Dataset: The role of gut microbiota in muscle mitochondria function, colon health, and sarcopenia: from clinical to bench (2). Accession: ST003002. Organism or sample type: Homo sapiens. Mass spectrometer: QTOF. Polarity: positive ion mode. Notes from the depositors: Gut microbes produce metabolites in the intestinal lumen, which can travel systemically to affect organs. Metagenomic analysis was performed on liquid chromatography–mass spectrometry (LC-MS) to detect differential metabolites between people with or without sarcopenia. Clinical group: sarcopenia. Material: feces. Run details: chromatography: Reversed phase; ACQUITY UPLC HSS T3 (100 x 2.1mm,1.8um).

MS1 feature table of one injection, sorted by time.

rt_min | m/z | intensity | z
10.09 | 359.255 | 9.7e2 | -
10.09 | 746.525 | 3.3e2 | -
10.10 | 407.362 | 1.2e3 | 1
10.10 | 429.344 | 1.1e3 | -
10.10 | 402.298 | 6.2e2 | -
10.10 | 380.316 | 5.6e2 | -
10.10 | 613.297 | 4.9e2 | -
10.10 | 471.308 | 3.5e2 | -
10.10 | 358.331 | 3.4e2 | -
10.12 | 611.282 | 1.0e3 | -
10.12 | 702.498 | 9.2e2 | 1
10.12 | 466.233 | 7.8e2 | -
10.12 | 517.369 | 7.3e2 | -
10.12 | 355.281 | 6.2e2 | -
10.12 | 384.253 | 5.8e2 | -
10.13 | 303.170 | 5.3e2 | -
10.13 | 663.429 | 5.7e2 | -
10.13 | 312.289 | 4.5e2 | -
10.13 | 439.303 | 3.8e2 | -
10.14 | 688.520 | 3.5e2 | -
10.15 | 474.347 | 3.2e2 | -
10.16 | 619.401 | 9.1e2 | -
10.16 | 485.323 | 6.9e2 | 1
10.17 | 469.392 | 6.0e2 | -
10.17 | 575.376 | 5.2e2 | -
10.18 | 429.319 | 1.6e3 | 1
10.18 | 570.420 | 1.4e3 | -
10.18 | 340.248 | 1.2e3 | -
10.18 | 473.344 | 1.1e3 | -
10.18 | 323.221 | 6.2e2 | -
10.18 | 423.362 | 4.7e2 | -
10.18 | 408.375 | 4.3e2 | -
10.19 | 445.331 | 8.1e2 | -
10.19 | 385.292 | 8.1e2 | -
10.19 | 341.265 | 4.4e2 | -
10.19 | 195.123 | 3.1e2 | -
10.20 | 380.337 | 9.5e2 | -
10.20 | 80.948 | 2.9e2 | -
10.21 | 338.306 | 5.1e2 | -
10.21 | 151.096 | 3.4e2 | -
